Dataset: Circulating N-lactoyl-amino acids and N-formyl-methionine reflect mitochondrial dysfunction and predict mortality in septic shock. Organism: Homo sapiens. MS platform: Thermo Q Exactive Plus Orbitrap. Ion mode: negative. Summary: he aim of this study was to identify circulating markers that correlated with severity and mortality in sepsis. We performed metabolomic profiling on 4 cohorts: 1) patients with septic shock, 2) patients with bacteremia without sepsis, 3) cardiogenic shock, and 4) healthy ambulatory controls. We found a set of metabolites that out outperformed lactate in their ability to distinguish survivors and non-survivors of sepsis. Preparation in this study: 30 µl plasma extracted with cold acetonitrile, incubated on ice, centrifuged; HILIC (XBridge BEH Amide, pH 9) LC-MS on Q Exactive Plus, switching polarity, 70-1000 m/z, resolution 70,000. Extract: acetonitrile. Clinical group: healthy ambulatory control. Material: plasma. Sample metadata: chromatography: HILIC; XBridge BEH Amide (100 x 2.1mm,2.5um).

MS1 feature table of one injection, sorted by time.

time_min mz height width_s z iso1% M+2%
1.99 196.994 3.5e4 12 - - -
1.99 166.984 3.1e4 13 - - -
1.99 122.976 2.7e4 16 - - -
1.99 227.129 2.6e4 6 - - -
2.01 179.035 1.7e5 22 1 14 -
2.01 610.373 9.6e4 13 - - -
2.01 125.036 7.3e4 17 - - -
2.01 182.032 4.1e4 13 - - -
2.01 300.200 3.7e4 23 - - -
2.01 175.098 3.5e4 18 - - -
2.01 171.066 3.5e4 12 - - -
2.01 313.079 3.2e4 50 - - -
2.01 217.145 3.0e4 6 - - -
2.01 311.140 2.9e4 13 - - -
2.01 143.035 2.7e4 20 - - -
2.01 194.013 2.6e4 11 - - -
2.01 187.061 2.6e4 8 - - -
2.01 163.051 2.6e4 10 - - -
2.01 96.978 2.5e4 7 - - -
2.01 176.984 2.4e4 10 - - -
2.03 87.045 4.9e5 19 - - -
2.03 136.892 2.3e5 5 - - -
2.03 391.286 2.3e5 24 1 26 -
2.03 634.373 6.0e4 13 - - -
2.03 93.035 6.0e4 26 - - -
2.03 451.307 5.2e4 25 - - -
2.03 147.045 4.7e4 22 - - -
2.03 167.071 4.1e4 25 - - -
2.03 636.389 3.7e4 10 - - -
2.05 410.987 6.2e4 5 - - -
2.05 132.997 4.6e4 16 - - -
2.05 331.130 4.1e4 22 - - -
2.05 628.362 4.0e4 26 - - -
2.05 242.970 3.4e4 6 - - -
2.05 351.020 3.0e4 5 - - -
2.05 416.022 3.0e4 41 - - -
2.07 169.850 2.9e5 19 - - -
2.07 243.765 1.3e5 13 - - -
2.07 305.679 9.4e4 17 - - -
2.07 145.041 5.4e4 42 - - -
2.07 120.909 3.2e4 14 - - -
2.07 215.994 2.9e4 40 - - -
2.07 116.072 2.5e4 16 - - -
2.09 167.852 2.0e5 19 - - -
2.09 222.765 2.0e5 19 - - -
2.09 303.681 1.7e5 17 - - -
2.09 301.683 1.4e5 17 - - -
2.09 331.655 9.7e4 12 - - -
2.09 171.848 9.6e4 19 - - -
2.09 255.965 8.2e4 11 - - -
2.09 182.840 7.5e4 14 - - -
2.09 329.658 7.4e4 12 - - -
2.09 333.653 5.1e4 11 - - -
2.09 417.052 5.0e4 13 - - -
2.09 299.685 4.8e4 16 - - -
2.09 415.055 4.5e4 14 - - -
2.09 603.267 4.4e4 12 - - -
2.09 532.182 2.9e4 11 - - -
2.09 344.017 2.5e4 11 - - -
2.11 181.842 2.7e5 16 - - -
2.11 117.019 2.1e5 17 - - -
2.11 218.896 1.7e5 11 - - -
2.11 604.281 1.5e5 14 1 32 -
2.11 602.284 1.2e5 14 1 33 -
2.11 161.009 1.0e5 14 - - -
2.11 268.930 1.0e5 13 - - -
2.11 216.898 9.3e4 12 - - -
2.11 253.967 9.3e4 11 - - -
2.11 198.799 8.3e4 12 - - -
2.11 220.894 7.7e4 11 - - -
2.11 298.686 7.4e4 10 - - -
2.11 886.554 6.8e4 8 - - -
2.11 624.249 6.3e4 14 - - -
2.11 294.689 6.2e4 11 - - -
2.11 245.764 5.7e4 13 - - -
2.11 246.770 5.2e4 17 - - -
2.11 162.920 3.9e4 16 - - -
2.11 200.797 3.8e4 10 - - -
2.11 176.905 3.7e4 16 - - -
2.11 224.963 3.5e4 8 - - -
2.11 174.907 3.3e4 12 - - -
2.13 180.827 4.3e5 12 - - -
2.13 184.823 4.1e5 12 - - -
2.13 189.004 3.5e5 14 1 7 -
2.13 598.252 3.4e5 14 1 29 91
2.13 160.843 3.4e5 11 - - -
2.13 115.004 2.8e5 11 - - -
2.13 179.844 2.8e5 17 - - -
2.13 162.841 1.9e5 8 - - -
2.13 158.845 1.8e5 11 - - -
2.13 224.763 1.6e5 18 - - -
2.13 248.768 1.4e5 16 - - -
2.13 270.928 1.0e5 13 - - -
2.13 127.040 9.5e4 40 - - -
2.13 177.870 9.0e4 10 - - -
2.13 220.767 8.8e4 18 - - -
2.13 296.687 8.4e4 11 - - -
2.13 205.901 7.5e4 7 - - -
2.13 228.954 6.7e4 12 - - -
2.13 80.892 6.1e4 6 - - -
2.13 447.030 5.8e4 13 - - -
2.13 179.868 5.5e4 10 - - -
2.13 210.104 5.5e4 20 - - -
2.13 179.930 5.4e4 12 - - -
2.13 175.872 4.7e4 10 - - -
2.13 196.801 4.1e4 11 - - -
2.13 417.038 3.8e4 12 - - -
2.13 266.918 3.7e4 11 - - -
2.13 286.740 3.2e4 13 - - -
2.13 203.903 3.0e4 7 - - -
2.13 300.683 2.6e4 7 - - -
2.15 151.051 8.3e5 4 - - -
2.15 182.825 8.2e5 12 - - -
2.15 100.004 7.0e5 14 - - -
2.15 574.252 6.5e5 14 1 29 99
2.15 337.004 2.8e5 12 1 9 85
2.15 151.040 2.2e5 23 1 13 -
2.15 250.766 9.1e4 17 - - -
2.15 226.956 8.3e4 10 - - -
2.15 563.204 5.9e4 12 - - -
2.15 678.157 4.4e4 11 - - -
2.15 80.925 3.9e4 6 - - -
2.15 861.551 3.9e4 7 - - -
2.15 415.040 3.6e4 12 - - -
2.15 226.761 3.5e4 18 - - -
2.15 192.944 3.0e4 8 - - -
2.15 347.050 2.6e4 7 - - -
2.17 73.030 6.0e5 98 - - -
2.17 373.607 1.8e5 13 - - -
2.17 602.264 1.3e5 14 - - -
2.17 176.850 1.2e5 16 - - -
2.17 600.268 1.0e5 16 1 28 -
2.17 529.181 9.3e4 14 - - -
2.17 391.177 7.7e4 20 - - -
2.17 561.207 6.8e4 11 - - -
2.17 449.028 6.5e4 14 - - -
2.17 257.078 5.9e4 13 - - -
2.17 207.051 4.6e4 19 - - -
2.17 444.052 3.1e4 16 - - -
2.17 118.911 3.1e4 17 - - -
2.17 207.899 2.9e4 8 - - -
2.17 190.946 2.8e4 13 - - -
2.19 351.109 1.1e5 13 - - -
2.19 241.768 6.9e4 13 - - -
2.19 264.921 3.2e4 11 - - -
2.19 117.046 3.1e4 22 - - -
2.19 411.056 3.1e4 10 - - -
2.19 413.054 3.0e4 7 - - -
2.21 232.975 2.8e5 11 - - -
2.21 230.977 2.8e5 10 - - -
2.21 375.605 2.6e5 13 - - -
2.21 377.603 1.7e5 13 - - -
2.21 622.253 7.6e4 14 1 31 -
2.21 181.928 4.8e4 11 - - -
2.21 371.609 4.7e4 12 - - -
2.21 194.057 4.6e4 12 - - -
2.21 577.335 3.7e4 25 - - -
2.21 159.041 2.7e4 11 - - -
2.23 531.179 9.7e4 14 - - -
2.23 80.941 5.7e4 12 - - -
2.23 78.942 4.6e4 12 - - -
2.23 78.896 4.0e4 11 - - -
2.23 120.038 3.1e4 92 - - -
2.23 346.015 2.7e4 13 - - -
2.23 606.377 2.7e4 26 - - -
2.23 587.346 2.4e4 11 - - -
2.25 562.335 2.5e5 24 - - -
2.25 585.331 1.4e5 29 - - -
2.25 604.362 1.4e5 30 - - -
2.25 626.346 1.2e5 28 - - -
2.25 449.255 1.2e5 32 - - -
2.25 80.920 7.5e4 12 - - -
2.25 554.392 6.0e4 26 - - -
2.25 551.348 3.1e4 22 - - -
2.25 197.155 2.9e4 29 - - -
2.25 74.033 2.7e4 18 - - -
2.25 350.151 2.5e4 32 - - -
2.27 254.623 5.2e5 19 2 28 -
2.27 111.020 3.8e5 11 - - -
2.27 565.363 3.7e5 30 1 29 -
2.27 564.350 1.1e5 28 - - -
2.27 105.038 9.8e4 19 - - -
2.27 319.005 9.6e4 7 - - -
2.27 113.036 9.3e4 14 - - -
2.27 539.337 8.8e4 25 - - -
2.27 197.057 7.0e4 11 - - -
2.27 246.966 5.1e4 8 - - -
2.27 115.015 3.8e4 23 - - -
2.27 442.054 3.4e4 16 - - -
2.27 287.612 2.9e4 11 - - -
2.27 583.316 2.7e4 18 - - -
2.29 106.044 1.4e5 16 - - -
2.29 504.309 1.3e5 25 1 32 -
2.29 576.331 1.1e5 25 - - -
2.29 553.335 8.8e4 26 - - -
2.29 321.003 8.6e4 8 - - -
2.29 541.335 7.1e4 28 - - -
2.29 244.968 4.8e4 8 - - -
2.29 161.028 3.6e4 22 - - -
2.29 462.299 2.6e4 14 - - -
